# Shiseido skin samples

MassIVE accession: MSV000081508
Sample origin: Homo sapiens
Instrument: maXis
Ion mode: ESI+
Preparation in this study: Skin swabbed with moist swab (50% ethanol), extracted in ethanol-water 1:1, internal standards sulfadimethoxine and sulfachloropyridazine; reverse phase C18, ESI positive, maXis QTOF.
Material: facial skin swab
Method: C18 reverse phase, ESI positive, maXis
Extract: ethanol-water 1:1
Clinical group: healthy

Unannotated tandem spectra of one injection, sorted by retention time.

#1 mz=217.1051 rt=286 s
|| m/z || intensidade ||
|| 172.081 || 8 ||
|| 174.980 || 6 ||
|| 182.983 || 12 ||
|| 191.940 || 10 ||
|| 200.924 || 8 ||
|| 217.106 || 100 ||

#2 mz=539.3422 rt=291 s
|| m/z || intensidade ||
|| 103.075 || 100 ||
|| 117.089 || 59 ||
|| 133.086 || 38 ||
|| 147.101 || 64 ||
|| 161.118 || 47 ||
|| 177.111 || 36 ||
|| 498.491 || 30 ||
|| 507.501 || 72 ||
|| 537.289 || 44 ||
|| 537.792 || 27 ||

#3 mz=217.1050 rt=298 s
|| m/z || intensidade ||
|| 86.103 || 8 ||
|| 121.096 || 7 ||
|| 129.128 || 10 ||
|| 172.088 || 11 ||
|| 172.960 || 8 ||
|| 174.125 || 9 ||
|| 174.979 || 5 ||
|| 195.075 || 13 ||
|| 200.011 || 7 ||
|| 217.104 || 100 ||

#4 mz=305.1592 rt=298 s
|| m/z || intensidade ||
|| 235.109 || 17 ||
|| 250.919 || 15 ||
|| 256.268 || 12 ||
|| 268.963 || 10 ||
|| 269.268 || 11 ||
|| 271.893 || 11 ||
|| 273.121 || 13 ||
|| 286.276 || 28 ||
|| 287.283 || 13 ||
|| 305.156 || 100 ||

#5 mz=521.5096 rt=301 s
|| m/z || intensidade ||
|| 175.932 || 9 ||
|| 177.110 || 12 ||
|| 395.482 || 15 ||
|| 480.978 || 11 ||
|| 494.202 || 10 ||
|| 498.493 || 59 ||
|| 499.000 || 22 ||
|| 507.498 || 100 ||
|| 508.001 || 32 ||
|| 516.496 || 21 ||

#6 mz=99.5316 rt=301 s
|| m/z || intensidade ||
|| 79.017 || 38 ||
|| 88.023 || 100 ||
|| 90.008 || 3 ||
|| 91.024 || 15 ||
|| 97.029 || 88 ||

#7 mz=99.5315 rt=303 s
|| m/z || intensidade ||
|| 79.017 || 45 ||
|| 80.993 || 5 ||
|| 88.024 || 100 ||
|| 90.017 || 8 ||
|| 91.032 || 7 ||
|| 96.009 || 7 ||
|| 97.028 || 46 ||
|| 98.030 || 8 ||

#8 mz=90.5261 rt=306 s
|| m/z || intensidade ||
|| 88.023 || 100 ||

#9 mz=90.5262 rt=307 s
|| m/z || intensidade ||
|| 79.020 || 46 ||
|| 88.023 || 100 ||
|| 90.529 || 62 ||

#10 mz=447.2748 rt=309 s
|| m/z || intensidade ||
|| 222.110 || 8 ||
|| 274.177 || 8 ||
|| 368.361 || 8 ||
|| 377.963 || 9 ||
|| 401.109 || 8 ||
|| 416.846 || 10 ||
|| 428.846 || 9 ||
|| 445.265 || 15 ||
|| 445.497 || 9 ||
|| 447.276 || 100 ||

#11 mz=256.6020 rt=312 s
|| m/z || intensidade ||
|| 107.084 || 25 ||
|| 135.081 || 75 ||
|| 143.039 || 20 ||
|| 160.048 || 28 ||
|| 169.054 || 31 ||
|| 236.092 || 34 ||
|| 236.947 || 43 ||
|| 245.093 || 99 ||
|| 246.087 || 22 ||
|| 254.100 || 100 ||

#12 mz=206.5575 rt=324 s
|| m/z || intensidade ||
|| 105.034 || 100 ||
|| 124.932 || 8 ||
|| 148.940 || 9 ||
|| 173.972 || 9 ||
|| 178.996 || 9 ||
|| 188.918 || 8 ||
|| 195.045 || 13 ||
|| 195.122 || 12 ||
|| 197.008 || 14 ||
|| 204.064 || 10 ||

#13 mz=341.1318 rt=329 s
|| m/z || intensidade ||
|| 190.959 || 23 ||
|| 227.136 || 33 ||
|| 254.248 || 50 ||
|| 300.893 || 23 ||
|| 302.870 || 29 ||
|| 305.106 || 21 ||
|| 329.893 || 22 ||
|| 338.917 || 31 ||
|| 339.285 || 37 ||
|| 341.127 || 100 ||

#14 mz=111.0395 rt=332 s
|| m/z || intensidade ||
|| 88.021 || 100 ||
|| 99.014 || 48 ||

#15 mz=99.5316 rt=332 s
|| m/z || intensidade ||
|| 80.991 || 39 ||
|| 82.025 || 68 ||
|| 88.024 || 100 ||
|| 91.028 || 53 ||
|| 97.032 || 73 ||

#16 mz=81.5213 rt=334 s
|| m/z || intensidade ||
|| 79.017 || 100 ||

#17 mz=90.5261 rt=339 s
|| m/z || intensidade ||
|| 78.959 || 12 ||
|| 79.018 || 14 ||
|| 79.043 || 22 ||
|| 88.024 || 100 ||

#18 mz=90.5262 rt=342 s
|| m/z || intensidade ||
|| 79.018 || 37 ||
|| 79.522 || 34 ||
|| 79.926 || 35 ||
|| 88.021 || 100 ||
|| 88.528 || 35 ||
|| 90.525 || 61 ||

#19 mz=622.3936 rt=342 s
|| m/z || intensidade ||
|| 117.091 || 4 ||
|| 131.106 || 6 ||
|| 147.101 || 7 ||
|| 191.132 || 3 ||
|| 277.098 || 3 ||
|| 458.842 || 3 ||
|| 619.901 || 8 ||
|| 620.383 || 3 ||
|| 620.879 || 3 ||
|| 622.389 || 100 ||

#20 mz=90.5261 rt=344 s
|| m/z || intensidade ||
|| 79.017 || 26 ||
|| 79.518 || 6 ||
|| 81.435 || 4 ||
|| 81.522 || 15 ||
|| 88.022 || 100 ||
|| 88.522 || 21 ||

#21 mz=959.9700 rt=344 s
|| m/z || intensidade ||
|| 268.950 || 6 ||
|| 677.787 || 8 ||
|| 761.936 || 6 ||
|| 767.645 || 8 ||
|| 789.411 || 7 ||
|| 791.254 || 7 ||
|| 811.314 || 8 ||
|| 883.952 || 8 ||
|| 951.020 || 7 ||
|| 959.971 || 100 ||

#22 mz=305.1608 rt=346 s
|| m/z || intensidade ||
|| 191.128 || 9 ||
|| 213.893 || 13 ||
|| 222.882 || 14 ||
|| 224.098 || 11 ||
|| 231.888 || 9 ||
|| 239.930 || 11 ||
|| 245.901 || 14 ||
|| 268.907 || 13 ||
|| 303.200 || 11 ||
|| 305.160 || 100 ||

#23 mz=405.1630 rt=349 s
|| m/z || intensidade ||
|| 277.006 || 13 ||
|| 286.050 || 9 ||
|| 305.936 || 13 ||
|| 333.815 || 8 ||
|| 351.131 || 11 ||
|| 368.885 || 8 ||
|| 369.133 || 8 ||
|| 370.878 || 7 ||
|| 387.147 || 22 ||
|| 405.163 || 100 ||

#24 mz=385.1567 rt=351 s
|| m/z || intensidade ||
|| 243.165 || 12 ||
|| 261.172 || 19 ||
|| 279.182 || 11 ||
|| 287.193 || 28 ||
|| 289.898 || 11 ||
|| 305.208 || 19 ||
|| 366.193 || 10 ||
|| 367.147 || 90 ||
|| 367.190 || 16 ||
|| 385.160 || 100 ||

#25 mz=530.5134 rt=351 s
|| m/z || intensidade ||
|| 117.091 || 30 ||
|| 271.923 || 27 ||
|| 419.828 || 37 ||
|| 451.486 || 40 ||
|| 498.504 || 54 ||
|| 501.397 || 33 ||
|| 507.496 || 100 ||
|| 508.013 || 39 ||
|| 514.267 || 29 ||
|| 528.330 || 42 ||

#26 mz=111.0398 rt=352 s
|| m/z || intensidade ||
|| 79.018 || 42 ||
|| 81.014 || 6 ||
|| 83.058 || 5 ||
|| 88.023 || 100 ||
|| 89.950 || 5 ||
|| 90.008 || 5 ||
|| 97.027 || 30 ||
|| 99.013 || 22 ||

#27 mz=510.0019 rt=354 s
|| m/z || intensidade ||
|| 117.092 || 14 ||
|| 131.109 || 15 ||
|| 349.154 || 14 ||
|| 395.483 || 12 ||
|| 396.159 || 12 ||
|| 442.492 || 15 ||
|| 498.493 || 51 ||
|| 507.499 || 100 ||
|| 508.001 || 12 ||
|| 508.495 || 22 ||

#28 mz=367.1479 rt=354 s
|| m/z || intensidade ||
|| 175.935 || 37 ||
|| 202.946 || 35 ||
|| 241.146 || 40 ||
|| 243.167 || 46 ||
|| 269.177 || 38 ||
|| 280.926 || 59 ||
|| 287.194 || 75 ||
|| 305.202 || 37 ||
|| 349.164 || 37 ||
|| 365.126 || 100 ||

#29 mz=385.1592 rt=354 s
|| m/z || intensidade ||
|| 133.062 || 19 ||
|| 185.909 || 19 ||
|| 228.067 || 23 ||
|| 243.164 || 42 ||
|| 251.131 || 19 ||
|| 287.187 || 22 ||
|| 349.133 || 35 ||
|| 350.873 || 23 ||
|| 367.145 || 59 ||
|| 385.155 || 100 ||

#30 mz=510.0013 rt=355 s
|| m/z || intensidade ||
|| 103.075 || 13 ||
|| 371.179 || 17 ||
|| 402.383 || 16 ||
|| 451.484 || 16 ||
|| 489.090 || 13 ||
|| 489.486 || 19 ||
|| 498.496 || 31 ||
|| 498.989 || 21 ||
|| 507.493 || 100 ||
|| 507.995 || 41 ||

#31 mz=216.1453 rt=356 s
|| m/z || intensidade ||
|| 155.071 || 47 ||
|| 162.040 || 46 ||
|| 168.072 || 13 ||
|| 180.051 || 100 ||
|| 193.986 || 25 ||
|| 199.068 || 45 ||
|| 203.949 || 54 ||
|| 204.189 || 37 ||
|| 210.004 || 43 ||
|| 214.139 || 76 ||

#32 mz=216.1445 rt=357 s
|| m/z || intensidade ||
|| 127.077 || 100 ||
|| 144.036 || 95 ||
|| 162.041 || 79 ||
|| 186.925 || 99 ||
|| 198.946 || 86 ||

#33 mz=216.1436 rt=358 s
|| m/z || intensidade ||
|| 152.980 || 16 ||
|| 167.932 || 75 ||
|| 172.003 || 73 ||
|| 172.085 || 62 ||
|| 185.048 || 83 ||
|| 189.084 || 100 ||
|| 201.965 || 90 ||
|| 203.057 || 82 ||
|| 216.144 || 75 ||

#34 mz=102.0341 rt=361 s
|| m/z || intensidade ||
|| 79.017 || 100 ||
|| 84.963 || 68 ||
|| 88.020 || 74 ||
|| 96.998 || 77 ||
|| 97.026 || 77 ||

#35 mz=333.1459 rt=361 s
|| m/z || intensidade ||
|| 107.048 || 31 ||
|| 254.039 || 39 ||
|| 276.908 || 26 ||
|| 290.895 || 31 ||
|| 292.925 || 37 ||
|| 305.111 || 42 ||
|| 308.897 || 25 ||
|| 312.911 || 32 ||
|| 331.209 || 63 ||
|| 333.143 || 100 ||

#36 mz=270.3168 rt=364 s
|| m/z || intensidade ||
|| 203.911 || 6 ||
|| 206.886 || 6 ||
|| 221.926 || 7 ||
|| 230.918 || 6 ||
|| 248.943 || 4 ||
|| 252.951 || 5 ||
|| 262.143 || 5 ||
|| 266.078 || 9 ||
|| 266.946 || 6 ||
|| 270.320 || 100 ||

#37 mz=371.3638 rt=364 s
|| m/z || intensidade ||
|| 282.279 || 100 ||
|| 283.284 || 23 ||
|| 369.184 || 3 ||
|| 371.364 || 67 ||

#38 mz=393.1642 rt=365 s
|| m/z || intensidade ||
|| 287.184 || 48 ||
|| 300.864 || 52 ||
|| 307.267 || 52 ||
|| 313.203 || 70 ||
|| 322.170 || 60 ||
|| 333.720 || 64 ||
|| 342.198 || 58 ||
|| 354.877 || 100 ||
|| 365.854 || 68 ||
|| 368.678 || 75 ||

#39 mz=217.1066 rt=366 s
|| m/z || intensidade ||
|| 97.988 || 9 ||
|| 105.029 || 10 ||
|| 107.089 || 10 ||
|| 154.972 || 8 ||
|| 172.088 || 6 ||
|| 174.970 || 13 ||
|| 180.944 || 10 ||
|| 183.942 || 10 ||
|| 197.011 || 11 ||
|| 217.104 || 100 ||

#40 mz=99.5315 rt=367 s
|| m/z || intensidade ||
|| 79.018 || 31 ||
|| 79.048 || 4 ||
|| 88.022 || 26 ||
|| 91.026 || 10 ||
|| 95.008 || 8 ||
|| 97.028 || 100 ||

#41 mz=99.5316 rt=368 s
|| m/z || intensidade ||
|| 88.022 || 91 ||
|| 88.523 || 38 ||
|| 99.531 || 100 ||

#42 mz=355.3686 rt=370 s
|| m/z || intensidade ||
|| 272.143 || 5 ||
|| 282.280 || 100 ||
|| 283.284 || 17 ||
|| 308.906 || 12 ||
|| 311.188 || 5 ||
|| 312.900 || 5 ||
|| 319.191 || 6 ||
|| 329.202 || 5 ||
|| 337.200 || 6 ||
|| 355.371 || 51 ||

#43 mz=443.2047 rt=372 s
|| m/z || intensidade ||
|| 183.080 || 18 ||
|| 365.144 || 18 ||
|| 401.167 || 37 ||
|| 419.178 || 51 ||
|| 420.192 || 19 ||
|| 421.167 || 24 ||
|| 437.191 || 93 ||
|| 438.193 || 22 ||
|| 441.311 || 17 ||
|| 443.210 || 100 ||

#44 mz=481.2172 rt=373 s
|| m/z || intensidade ||
|| 225.152 || 7 ||
|| 243.162 || 7 ||
|| 357.230 || 9 ||
|| 375.241 || 10 ||
|| 391.158 || 6 ||
|| 401.258 || 12 ||
|| 402.262 || 6 ||
|| 419.269 || 11 ||
|| 473.813 || 6 ||
|| 481.215 || 100 ||

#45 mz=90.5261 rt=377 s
|| m/z || intensidade ||
|| 79.019 || 60 ||
|| 79.518 || 21 ||
|| 88.023 || 100 ||
|| 88.858 || 4 ||
|| 90.523 || 15 ||

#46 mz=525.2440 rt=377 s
|| m/z || intensidade ||
|| 189.042 || 13 ||
|| 225.146 || 12 ||
|| 255.230 || 10 ||
|| 261.170 || 9 ||
|| 287.184 || 12 ||
|| 331.213 || 14 ||
|| 419.266 || 15 ||
|| 445.285 || 27 ||
|| 446.287 || 11 ||
|| 525.243 || 100 ||

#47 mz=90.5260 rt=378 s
|| m/z || intensidade ||
|| 79.018 || 19 ||
|| 79.081 || 4 ||
|| 83.037 || 4 ||
|| 88.023 || 100 ||

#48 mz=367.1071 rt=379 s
|| m/z || intensidade ||
|| 117.089 || 9 ||
|| 127.077 || 10 ||
|| 172.936 || 10 ||
|| 202.951 || 9 ||
|| 280.924 || 17 ||
|| 281.128 || 11 ||
|| 285.165 || 10 ||
|| 306.903 || 14 ||
|| 357.371 || 17 ||
|| 367.105 || 100 ||

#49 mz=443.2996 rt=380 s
|| m/z || intensidade ||
|| 262.917 || 12 ||
|| 271.125 || 13 ||
|| 326.190 || 11 ||
|| 368.348 || 13 ||
|| 391.382 || 10 ||
|| 401.167 || 10 ||
|| 419.176 || 10 ||
|| 433.501 || 11 ||
|| 441.260 || 11 ||
|| 443.298 || 100 ||

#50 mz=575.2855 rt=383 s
|| m/z || intensidade ||
|| 83.024 || 6 ||
|| 177.112 || 5 ||
|| 233.068 || 9 ||
|| 269.250 || 5 ||
|| 449.350 || 5 ||
|| 455.330 || 12 ||
|| 495.341 || 6 ||
|| 514.439 || 6 ||
|| 573.340 || 6 ||
|| 575.283 || 100 ||

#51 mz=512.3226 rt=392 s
|| m/z || intensidade ||
|| 196.096 || 41 ||
|| 200.066 || 43 ||
|| 285.854 || 43 ||
|| 488.258 || 58 ||
|| 493.795 || 37 ||
|| 501.302 || 37 ||
|| 503.519 || 57 ||
|| 507.499 || 81 ||
|| 508.016 || 42 ||
|| 512.326 || 100 ||

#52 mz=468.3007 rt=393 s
|| m/z || intensidade ||
|| 110.123 || 37 ||
|| 264.874 || 35 ||
|| 301.901 || 30 ||
|| 353.375 || 33 ||
|| 360.021 || 32 ||
|| 421.799 || 34 ||
|| 428.839 || 31 ||
|| 457.806 || 35 ||
|| 465.783 || 42 ||
|| 468.296 || 100 ||

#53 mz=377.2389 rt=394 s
|| m/z || intensidade ||
|| 137.102 || 10 ||
|| 189.043 || 12 ||
|| 201.076 || 8 ||
|| 227.102 || 8 ||
|| 233.067 || 15 ||
|| 251.079 || 8 ||
|| 293.149 || 14 ||
|| 318.872 || 16 ||
|| 341.876 || 9 ||
|| 377.236 || 100 ||

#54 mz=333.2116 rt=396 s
|| m/z || intensidade ||
|| 119.068 || 7 ||
|| 189.045 || 6 ||
|| 233.070 || 10 ||
|| 245.157 || 6 ||
|| 251.079 || 6 ||
|| 272.892 || 6 ||
|| 311.200 || 10 ||
|| 315.923 || 7 ||
|| 321.123 || 13 ||
|| 333.212 || 100 ||

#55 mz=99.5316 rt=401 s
|| m/z || intensidade ||
|| 81.519 || 6 ||
|| 83.717 || 4 ||
|| 88.023 || 34 ||
|| 90.525 || 100 ||
|| 91.589 || 8 ||
|| 97.025 || 22 ||
|| 99.531 || 56 ||

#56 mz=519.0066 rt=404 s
|| m/z || intensidade ||
|| 277.109 || 30 ||
|| 418.255 || 30 ||
|| 433.942 || 49 ||
|| 451.509 || 32 ||
|| 498.494 || 77 ||
|| 507.155 || 30 ||
|| 507.502 || 100 ||
|| 507.997 || 83 ||
|| 517.379 || 32 ||
|| 519.014 || 50 ||

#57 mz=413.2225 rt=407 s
|| m/z || intensidade ||
|| 273.979 || 13 ||
|| 282.884 || 13 ||
|| 311.191 || 91 ||
|| 312.194 || 30 ||
|| 329.198 || 36 ||
|| 330.205 || 20 ||
|| 351.246 || 16 ||
|| 367.215 || 52 ||
|| 385.220 || 15 ||
|| 413.222 || 100 ||

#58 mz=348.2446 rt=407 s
|| m/z || intensidade ||
|| 131.083 || 96 ||
|| 193.056 || 88 ||
|| 266.985 || 82 ||
|| 306.270 || 89 ||
|| 317.233 || 88 ||
|| 317.925 || 83 ||
|| 320.185 || 100 ||
|| 334.935 || 78 ||
|| 335.835 || 91 ||
|| 339.889 || 85 ||

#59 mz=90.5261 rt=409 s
|| m/z || intensidade ||
|| 88.022 || 100 ||

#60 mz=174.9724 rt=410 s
|| m/z || intensidade ||
|| 141.907 || 3 ||
|| 156.960 || 11 ||
|| 174.974 || 100 ||

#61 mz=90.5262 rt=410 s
|| m/z || intensidade ||
|| 88.024 || 100 ||

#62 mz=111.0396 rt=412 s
|| m/z || intensidade ||
|| 74.932 || 8 ||
|| 88.023 || 77 ||
|| 96.009 || 5 ||
|| 97.027 || 100 ||
|| 109.038 || 8 ||

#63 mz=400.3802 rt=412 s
|| m/z || intensidade ||
|| 109.100 || 9 ||
|| 149.022 || 7 ||
|| 176.069 || 7 ||
|| 248.127 || 7 ||
|| 310.316 || 10 ||
|| 311.294 || 75 ||
|| 312.297 || 41 ||
|| 317.200 || 11 ||
|| 398.747 || 8 ||
|| 400.377 || 100 ||

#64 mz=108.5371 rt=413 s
|| m/z || intensidade ||
|| 90.527 || 30 ||
|| 97.028 || 22 ||
|| 99.530 || 100 ||
|| 100.515 || 7 ||

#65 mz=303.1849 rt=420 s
|| m/z || intensidade ||
|| 129.095 || 6 ||
|| 257.228 || 4 ||
|| 261.071 || 4 ||
|| 262.071 || 4 ||
|| 267.164 || 18 ||
|| 268.167 || 9 ||
|| 285.172 || 25 ||
|| 286.188 || 3 ||
|| 286.297 || 4 ||
|| 303.184 || 100 ||

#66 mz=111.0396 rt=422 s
|| m/z || intensidade ||
|| 79.017 || 23 ||
|| 88.024 || 100 ||
|| 97.029 || 32 ||
|| 100.030 || 13 ||

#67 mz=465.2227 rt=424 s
|| m/z || intensidade ||
|| 254.188 || 26 ||
|| 271.194 || 48 ||
|| 304.374 || 19 ||
|| 315.219 || 35 ||
|| 333.239 || 17 ||
|| 359.250 || 18 ||
|| 403.270 || 27 ||
|| 437.475 || 22 ||
|| 446.868 || 20 ||
|| 465.221 || 100 ||

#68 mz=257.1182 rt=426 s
|| m/z || intensidade ||
|| 181.159 || 83 ||
|| 191.999 || 86 ||
|| 195.058 || 83 ||
|| 195.143 || 81 ||
|| 199.183 || 96 ||
|| 214.217 || 75 ||
|| 220.076 || 100 ||
|| 234.946 || 96 ||
|| 238.090 || 79 ||
|| 238.129 || 91 ||

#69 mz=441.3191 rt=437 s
|| m/z || intensidade ||
|| 154.057 || 6 ||
|| 196.083 || 6 ||
|| 207.057 || 5 ||
|| 252.030 || 5 ||
|| 313.801 || 5 ||
|| 339.223 || 7 ||
|| 359.247 || 5 ||
|| 395.260 || 6 ||
|| 434.100 || 5 ||
|| 441.319 || 100 ||

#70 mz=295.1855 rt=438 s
|| m/z || intensidade ||
|| 145.050 || 7 ||
|| 152.105 || 4 ||
|| 154.055 || 12 ||
|| 176.070 || 18 ||
|| 219.050 || 4 ||
|| 234.948 || 4 ||
|| 237.060 || 9 ||
|| 263.076 || 8 ||
|| 283.259 || 9 ||
|| 295.183 || 100 ||

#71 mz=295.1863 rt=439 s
|| m/z || intensidade ||
|| 125.131 || 9 ||
|| 175.069 || 11 ||
|| 176.071 || 29 ||
|| 193.033 || 8 ||
|| 201.046 || 9 ||
|| 259.203 || 12 ||
|| 263.082 || 15 ||
|| 270.090 || 10 ||
|| 283.269 || 21 ||
|| 295.183 || 100 ||

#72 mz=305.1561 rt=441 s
|| m/z || intensidade ||
|| 260.910 || 11 ||
|| 275.984 || 7 ||
|| 288.963 || 7 ||
|| 294.116 || 8 ||
|| 296.200 || 8 ||
|| 303.223 || 6 ||
|| 305.160 || 100 ||

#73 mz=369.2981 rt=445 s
|| m/z || intensidade ||
|| 182.962 || 13 ||
|| 207.098 || 9 ||
|| 226.097 || 7 ||
|| 241.140 || 8 ||
|| 261.068 || 8 ||
|| 281.182 || 8 ||
|| 284.843 || 8 ||
|| 367.185 || 8 ||
|| 367.287 || 33 ||
|| 369.294 || 100 ||

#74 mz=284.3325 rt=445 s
|| m/z || intensidade ||
|| 195.175 || 5 ||
|| 214.952 || 7 ||
|| 222.912 || 7 ||
|| 223.933 || 4 ||
|| 225.107 || 9 ||
|| 258.168 || 2 ||
|| 271.008 || 10 ||
|| 284.332 || 100 ||

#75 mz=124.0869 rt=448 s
|| m/z || intensidade ||
|| 104.998 || 5 ||
|| 124.087 || 100 ||

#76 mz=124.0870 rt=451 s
|| m/z || intensidade ||
|| 124.036 || 13 ||
|| 124.088 || 100 ||
|| 124.179 || 3 ||
|| 124.433 || 3 ||

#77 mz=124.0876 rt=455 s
|| m/z || intensidade ||
|| 123.105 || 17 ||
|| 124.062 || 24 ||
|| 124.089 || 100 ||

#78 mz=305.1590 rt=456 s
|| m/z || intensidade ||
|| 144.979 || 100 ||
|| 170.091 || 87 ||
|| 194.948 || 90 ||
|| 275.259 || 86 ||
|| 285.223 || 59 ||

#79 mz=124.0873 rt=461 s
|| m/z || intensidade ||
|| 123.092 || 6 ||
|| 123.963 || 6 ||
|| 124.027 || 7 ||
|| 124.088 || 100 ||
|| 124.111 || 7 ||
|| 124.140 || 2 ||

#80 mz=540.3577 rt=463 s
|| m/z || intensidade ||
|| 89.063 || 65 ||
|| 177.114 || 47 ||
|| 311.298 || 45 ||
|| 351.184 || 57 ||
|| 384.857 || 47 ||
|| 413.352 || 55 ||
|| 507.487 || 46 ||
|| 510.002 || 49 ||
|| 537.342 || 46 ||
|| 537.849 || 100 ||

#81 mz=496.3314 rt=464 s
|| m/z || intensidade ||
|| 133.084 || 12 ||
|| 177.111 || 11 ||
|| 205.088 || 13 ||
|| 207.052 || 8 ||
|| 216.927 || 11 ||
|| 249.167 || 7 ||
|| 339.732 || 7 ||
|| 458.810 || 8 ||
|| 493.323 || 8 ||
|| 496.331 || 100 ||

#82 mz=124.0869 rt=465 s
|| m/z || intensidade ||
|| 120.146 || 5 ||
|| 124.088 || 100 ||

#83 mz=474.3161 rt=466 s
|| m/z || intensidade ||
|| 140.959 || 8 ||
|| 261.129 || 8 ||
|| 270.202 || 7 ||
|| 281.241 || 7 ||
|| 340.857 || 7 ||
|| 359.884 || 6 ||
|| 367.134 || 8 ||
|| 463.831 || 7 ||
|| 471.827 || 12 ||
|| 474.318 || 100 ||

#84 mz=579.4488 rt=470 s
|| m/z || intensidade ||
|| 191.187 || 9 ||
|| 195.119 || 6 ||
|| 311.297 || 100 ||
|| 312.299 || 21 ||
|| 438.254 || 6 ||
|| 498.791 || 9 ||
|| 532.789 || 8 ||
|| 570.374 || 8 ||
|| 576.783 || 9 ||
|| 579.445 || 20 ||

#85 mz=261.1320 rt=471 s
|| m/z || intensidade ||
|| 148.962 || 11 ||
|| 156.890 || 8 ||
|| 176.987 || 9 ||
|| 185.802 || 2 ||
|| 261.130 || 100 ||

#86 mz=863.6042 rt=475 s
|| m/z || intensidade ||
|| 283.290 || 6 ||
|| 565.029 || 5 ||
|| 602.718 || 5 ||
|| 621.389 || 4 ||
|| 761.437 || 5 ||
|| 787.698 || 6 ||
|| 843.985 || 6 ||
|| 861.005 || 8 ||
|| 861.205 || 4 ||
|| 863.606 || 100 ||

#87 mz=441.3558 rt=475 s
|| m/z || intensidade ||
|| 247.171 || 4 ||
|| 278.917 || 5 ||
|| 349.253 || 3 ||
|| 379.153 || 3 ||
|| 387.802 || 3 ||
|| 423.358 || 1 ||
|| 441.356 || 100 ||

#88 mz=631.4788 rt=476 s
|| m/z || intensidade ||
|| 140.961 || 4 ||
|| 207.214 || 3 ||
|| 283.265 || 6 ||
|| 309.243 || 3 ||
|| 360.847 || 3 ||
|| 377.306 || 4 ||
|| 416.842 || 4 ||
|| 628.923 || 3 ||
|| 629.458 || 4 ||
|| 631.473 || 100 ||

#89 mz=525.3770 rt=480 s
|| m/z || intensidade ||
|| 85.100 || 7 ||
|| 221.843 || 6 ||
|| 362.221 || 5 ||
|| 381.334 || 4 ||
|| 433.120 || 4 ||
|| 442.796 || 4 ||
|| 451.514 || 6 ||
|| 508.436 || 4 ||
|| 510.773 || 4 ||
|| 525.372 || 100 ||

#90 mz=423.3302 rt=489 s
|| m/z || intensidade ||
|| 170.995 || 8 ||
|| 177.113 || 10 ||
|| 278.893 || 11 ||
|| 308.907 || 14 ||
|| 312.869 || 9 ||
|| 360.860 || 8 ||
|| 378.850 || 10 ||
|| 386.852 || 8 ||
|| 395.229 || 7 ||
|| 423.327 || 100 ||

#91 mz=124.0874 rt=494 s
|| m/z || intensidade ||
|| 123.093 || 20 ||
|| 123.962 || 7 ||
|| 124.038 || 8 ||
|| 124.087 || 100 ||

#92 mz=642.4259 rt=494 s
|| m/z || intensidade ||
|| 223.003 || 50 ||
|| 232.135 || 66 ||
|| 308.225 || 71 ||
|| 378.379 || 59 ||
|| 482.758 || 44 ||
|| 537.436 || 55 ||
|| 569.295 || 46 ||
|| 592.336 || 53 ||
|| 616.362 || 51 ||
|| 642.424 || 100 ||

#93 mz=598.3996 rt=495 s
|| m/z || intensidade ||
|| 97.105 || 4 ||
|| 133.085 || 8 ||
|| 135.080 || 4 ||
|| 144.070 || 3 ||
|| 333.202 || 3 ||
|| 499.263 || 3 ||
|| 589.421 || 4 ||
|| 594.433 || 3 ||
|| 596.415 || 4 ||
|| 598.400 || 100 ||

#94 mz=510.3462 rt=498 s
|| m/z || intensidade ||
|| 113.134 || 11 ||
|| 133.083 || 14 ||
|| 134.075 || 17 ||
|| 217.108 || 11 ||
|| 245.997 || 11 ||
|| 257.089 || 12 ||
|| 380.831 || 10 ||
|| 461.803 || 9 ||
|| 499.869 || 12 ||
|| 510.350 || 100 ||

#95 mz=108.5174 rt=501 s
|| m/z || intensidade ||
|| 74.940 || 100 ||

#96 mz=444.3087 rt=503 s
|| m/z || intensidade ||
|| 226.954 || 64 ||
|| 242.866 || 71 ||
|| 300.880 || 57 ||
|| 307.167 || 58 ||
|| 359.805 || 25 ||
|| 381.401 || 13 ||
|| 388.000 || 13 ||
|| 428.823 || 44 ||
|| 430.091 || 43 ||
|| 444.311 || 100 ||

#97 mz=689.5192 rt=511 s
|| m/z || intensidade ||
|| 133.087 || 38 ||
|| 311.313 || 35 ||
|| 582.047 || 36 ||
|| 582.728 || 39 ||
|| 598.763 || 42 ||
|| 686.807 || 48 ||
|| 687.138 || 79 ||
|| 687.452 || 49 ||
|| 687.498 || 100 ||
|| 687.947 || 35 ||

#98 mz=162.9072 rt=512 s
|| m/z || intensidade ||
|| 162.088 || 11 ||
|| 162.103 || 13 ||
|| 162.906 || 100 ||
|| 163.078 || 26 ||

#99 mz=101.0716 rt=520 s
|| m/z || intensidade ||
|| 101.072 || 100 ||
|| 101.325 || 4 ||

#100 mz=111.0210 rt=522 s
|| m/z || intensidade ||
|| 110.072 || 100 ||
|| 111.074 || 20 ||
|| 111.091 || 50 ||
